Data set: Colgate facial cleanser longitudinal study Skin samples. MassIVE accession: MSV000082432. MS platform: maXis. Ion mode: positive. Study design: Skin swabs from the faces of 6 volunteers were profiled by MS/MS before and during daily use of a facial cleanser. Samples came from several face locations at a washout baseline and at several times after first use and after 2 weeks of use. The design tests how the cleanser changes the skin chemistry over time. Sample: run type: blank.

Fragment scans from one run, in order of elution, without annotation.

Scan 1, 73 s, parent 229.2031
96.088 = 1.00; 116.076 = 0.98; 153.091 = 0.98; 159.961 = 0.98; 201.015 = 0.84; 213.068 = 0.84; 121.080 = 0.79; 125.087 = 0.79; 167.066 = 0.70; 205.185 = 0.69; 210.187 = 0.59; 191.175 = 0.56; 97.996 = 0.31

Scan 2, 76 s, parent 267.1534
251.239 = 1.00; 95.085 = 0.73; 95.049 = 0.71; 233.251 = 0.70; 97.064 = 0.69; 225.067 = 0.63; 265.270 = 0.62; 149.132 = 0.60; 262.111 = 0.52; 231.148 = 0.49; 127.105 = 0.48; 209.125 = 0.48; 249.130 = 0.43; 249.193 = 0.43; 183.145 = 0.42; 202.013 = 0.42; 99.035 = 0.41; 249.072 = 0.32

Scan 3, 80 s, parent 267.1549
267.157 = 1.00; 251.232 = 0.29; 192.107 = 0.23; 121.095 = 0.23; 249.148 = 0.23; 111.081 = 0.22; 203.132 = 0.22; 185.158 = 0.20; 233.219 = 0.15

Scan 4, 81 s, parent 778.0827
693.990 = 1.00; 736.038 = 0.65; 778.082 = 0.46; 293.174 = 0.15; 450.943 = 0.15; 513.987 = 0.12; 470.671 = 0.11; 364.181 = 0.11; 294.189 = 0.10; 541.965 = 0.10; 495.683 = 0.09; 175.986 = 0.09; 449.958 = 0.09; 561.977 = 0.08; 694.990 = 0.08; 581.945 = 0.07; 409.946 = 0.06; 741.015 = 0.05

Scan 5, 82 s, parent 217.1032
217.102 = 1.00; 183.099 = 0.46; 170.114 = 0.30; 158.150 = 0.23; 115.063 = 0.19; 199.112 = 0.08

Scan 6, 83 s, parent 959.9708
958.001 = 1.00; 959.977 = 0.26; 713.973 = 0.20; 384.950 = 0.20; 657.095 = 0.17; 567.978 = 0.15; 507.905 = 0.15; 917.644 = 0.15; 359.936 = 0.14; 338.108 = 0.14; 706.365 = 0.13; 524.791 = 0.12; 830.990 = 0.12; 573.012 = 0.12; 677.951 = 0.11; 693.993 = 0.10; 449.906 = 0.08; 434.979 = 0.05

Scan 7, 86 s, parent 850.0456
808.005 = 1.00; 850.051 = 0.59; 809.004 = 0.24; 675.985 = 0.08; 583.980 = 0.07; 543.965 = 0.07; 810.012 = 0.06; 368.983 = 0.05; 431.949 = 0.05; 563.998 = 0.04; 521.954 = 0.04

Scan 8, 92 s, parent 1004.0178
943.987 = 1.00; 944.987 = 0.34; 922.010 = 0.10; 343.213 = 0.08; 345.014 = 0.08; 677.999 = 0.08; 324.260 = 0.07; 415.999 = 0.07; 722.350 = 0.07; 760.481 = 0.06; 491.119 = 0.05; 783.609 = 0.05; 962.278 = 0.04; 943.904 = 0.04

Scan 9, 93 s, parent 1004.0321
943.992 = 1.00; 944.982 = 0.17; 84.080 = 0.14; 173.990 = 0.10; 467.933 = 0.06; 83.018 = 0.05; 84.911 = 0.05; 480.193 = 0.04

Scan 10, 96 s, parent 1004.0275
943.998 = 1.00; 945.009 = 0.11; 84.080 = 0.10; 337.204 = 0.10; 921.996 = 0.09; 80.950 = 0.09; 934.541 = 0.08; 507.368 = 0.06; 945.987 = 0.06; 730.207 = 0.05; 935.762 = 0.05; 454.934 = 0.05; 943.005 = 0.05; 657.954 = 0.04

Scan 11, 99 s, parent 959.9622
958.009 = 1.00; 826.958 = 0.25; 331.916 = 0.18; 239.138 = 0.18; 902.019 = 0.18; 248.912 = 0.16; 897.877 = 0.15; 467.933 = 0.15; 606.825 = 0.14; 713.941 = 0.14; 183.095 = 0.14; 447.191 = 0.14; 790.001 = 0.14; 434.132 = 0.13; 703.974 = 0.13; 807.869 = 0.11; 346.887 = 0.10; 800.338 = 0.10

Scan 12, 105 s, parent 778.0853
693.982 = 1.00; 695.018 = 0.30; 695.995 = 0.19; 736.035 = 0.17; 778.096 = 0.16; 259.129 = 0.15; 449.970 = 0.14; 295.187 = 0.14; 307.982 = 0.14; 562.986 = 0.14; 225.934 = 0.13; 736.994 = 0.13; 645.017 = 0.11; 297.166 = 0.10; 515.385 = 0.10; 561.920 = 0.09; 563.082 = 0.08; 675.975 = 0.08

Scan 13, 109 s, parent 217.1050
217.105 = 1.00; 169.949 = 0.32; 155.066 = 0.28; 97.989 = 0.26; 161.057 = 0.21; 193.940 = 0.19; 194.994 = 0.18

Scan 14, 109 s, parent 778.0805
693.994 = 1.00; 778.075 = 0.31; 736.038 = 0.29; 297.927 = 0.15; 449.954 = 0.13; 694.993 = 0.13; 337.947 = 0.12; 537.417 = 0.12; 541.962 = 0.12; 213.037 = 0.11; 542.008 = 0.10; 675.985 = 0.10; 296.198 = 0.09; 561.958 = 0.09; 430.948 = 0.09; 542.408 = 0.09; 737.031 = 0.09; 536.443 = 0.08

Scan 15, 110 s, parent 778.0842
693.994 = 1.00; 778.086 = 0.32; 247.007 = 0.26; 267.084 = 0.25; 429.943 = 0.24; 522.419 = 0.21; 523.408 = 0.20; 255.153 = 0.20; 317.131 = 0.19; 329.191 = 0.19; 274.914 = 0.19; 307.213 = 0.19; 327.161 = 0.18; 694.999 = 0.18; 585.477 = 0.18; 725.102 = 0.18; 471.137 = 0.17; 561.959 = 0.17

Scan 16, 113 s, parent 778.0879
693.991 = 1.00; 736.019 = 0.21; 397.077 = 0.21; 778.078 = 0.21; 311.188 = 0.19; 175.036 = 0.17; 288.003 = 0.16; 734.822 = 0.16; 695.992 = 0.15; 337.092 = 0.15; 292.920 = 0.14; 737.035 = 0.13; 449.942 = 0.12; 297.927 = 0.12; 477.245 = 0.11; 243.938 = 0.11; 480.026 = 0.10; 299.929 = 0.10

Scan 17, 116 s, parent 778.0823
693.991 = 1.00; 778.086 = 0.27; 737.045 = 0.22; 561.971 = 0.21; 736.045 = 0.20; 694.995 = 0.16; 297.172 = 0.12; 469.958 = 0.10; 328.216 = 0.10; 249.931 = 0.09; 687.888 = 0.09; 238.949 = 0.08; 516.936 = 0.08; 562.960 = 0.08; 509.961 = 0.08; 264.923 = 0.07; 293.182 = 0.07; 297.934 = 0.07

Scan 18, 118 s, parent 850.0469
808.003 = 1.00; 850.044 = 0.26; 808.996 = 0.11; 675.974 = 0.09; 563.973 = 0.07; 583.980 = 0.06; 523.951 = 0.04; 245.013 = 0.04; 543.963 = 0.04

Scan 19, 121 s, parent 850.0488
808.000 = 1.00; 850.046 = 0.47; 808.993 = 0.31; 675.994 = 0.18; 451.956 = 0.13; 431.949 = 0.10; 655.972 = 0.09; 676.993 = 0.07; 175.994 = 0.07; 151.071 = 0.06; 234.967 = 0.05; 319.936 = 0.05; 248.915 = 0.04; 543.952 = 0.04; 227.930 = 0.04

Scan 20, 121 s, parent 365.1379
365.137 = 1.00; 337.162 = 0.11; 306.248 = 0.10; 339.938 = 0.07; 340.221 = 0.06; 301.138 = 0.06; 301.251 = 0.06; 315.175 = 0.06; 232.074 = 0.05; 307.141 = 0.05; 158.962 = 0.05; 280.170 = 0.04; 298.169 = 0.04; 363.172 = 0.03; 99.043 = 0.02; 317.277 = 0.02

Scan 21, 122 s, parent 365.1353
365.136 = 1.00; 297.106 = 0.12; 321.160 = 0.09; 297.174 = 0.08; 305.158 = 0.07; 235.071 = 0.07; 277.164 = 0.07; 325.195 = 0.07; 302.161 = 0.07; 343.324 = 0.07; 180.053 = 0.06; 319.352 = 0.06; 335.190 = 0.05; 319.163 = 0.05; 341.233 = 0.05; 252.029 = 0.03

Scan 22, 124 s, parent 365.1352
365.135 = 1.00; 152.087 = 0.10; 306.205 = 0.06; 346.981 = 0.06; 325.159 = 0.05; 243.109 = 0.05; 291.059 = 0.05; 342.188 = 0.05; 167.143 = 0.05; 283.155 = 0.05; 343.166 = 0.04; 337.156 = 0.04; 193.059 = 0.02; 128.996 = 0.01

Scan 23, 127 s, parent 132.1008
86.097 = 1.00; 132.099 = 0.98; 113.091 = 0.20; 113.964 = 0.15

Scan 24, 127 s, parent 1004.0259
943.998 = 1.00; 944.996 = 0.19; 308.152 = 0.11; 824.130 = 0.10; 877.583 = 0.07; 945.962 = 0.07; 349.973 = 0.07; 679.007 = 0.06; 417.949 = 0.06; 739.540 = 0.05; 652.960 = 0.05; 922.999 = 0.05; 949.362 = 0.05; 1002.016 = 0.05; 887.991 = 0.04; 675.981 = 0.04; 946.014 = 0.04

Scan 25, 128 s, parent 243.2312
243.234 = 1.00; 207.172 = 0.28; 227.124 = 0.28; 101.054 = 0.21; 183.107 = 0.17; 109.099 = 0.15; 209.111 = 0.13; 225.067 = 0.11

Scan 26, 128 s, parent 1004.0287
943.984 = 1.00; 945.001 = 0.27; 944.080 = 0.10; 376.902 = 0.09; 512.962 = 0.09; 805.503 = 0.08; 564.348 = 0.08; 277.172 = 0.07; 432.247 = 0.07; 392.992 = 0.06; 864.203 = 0.06; 679.001 = 0.06; 867.430 = 0.06; 217.044 = 0.06; 621.923 = 0.06; 911.538 = 0.06; 693.977 = 0.05; 513.218 = 0.05

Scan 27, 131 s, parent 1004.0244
943.992 = 1.00; 944.999 = 0.30; 468.878 = 0.15; 946.004 = 0.11; 944.120 = 0.10; 739.903 = 0.08; 529.052 = 0.07; 789.959 = 0.07; 274.109 = 0.07; 902.003 = 0.06; 372.969 = 0.06; 531.790 = 0.05; 947.498 = 0.05; 543.063 = 0.04

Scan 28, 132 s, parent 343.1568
163.073 = 1.00; 165.087 = 0.16; 283.231 = 0.16; 165.164 = 0.16; 205.078 = 0.14; 284.297 = 0.13; 301.150 = 0.12; 336.841 = 0.12; 235.201 = 0.12; 313.138 = 0.12; 205.938 = 0.11; 273.107 = 0.10; 299.115 = 0.08

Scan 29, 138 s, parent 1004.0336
943.985 = 1.00; 946.000 = 0.23; 944.983 = 0.17; 83.020 = 0.10; 717.919 = 0.08; 402.926 = 0.07; 582.683 = 0.07; 764.960 = 0.07; 609.826 = 0.07; 787.473 = 0.06; 946.072 = 0.06; 338.093 = 0.06; 317.206 = 0.06; 442.865 = 0.05; 499.063 = 0.04

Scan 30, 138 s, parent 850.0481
808.000 = 1.00; 850.052 = 0.37; 809.004 = 0.19; 675.994 = 0.09; 543.953 = 0.08; 563.969 = 0.07; 452.946 = 0.06; 319.935 = 0.05; 431.944 = 0.04; 151.948 = 0.04; 227.925 = 0.04
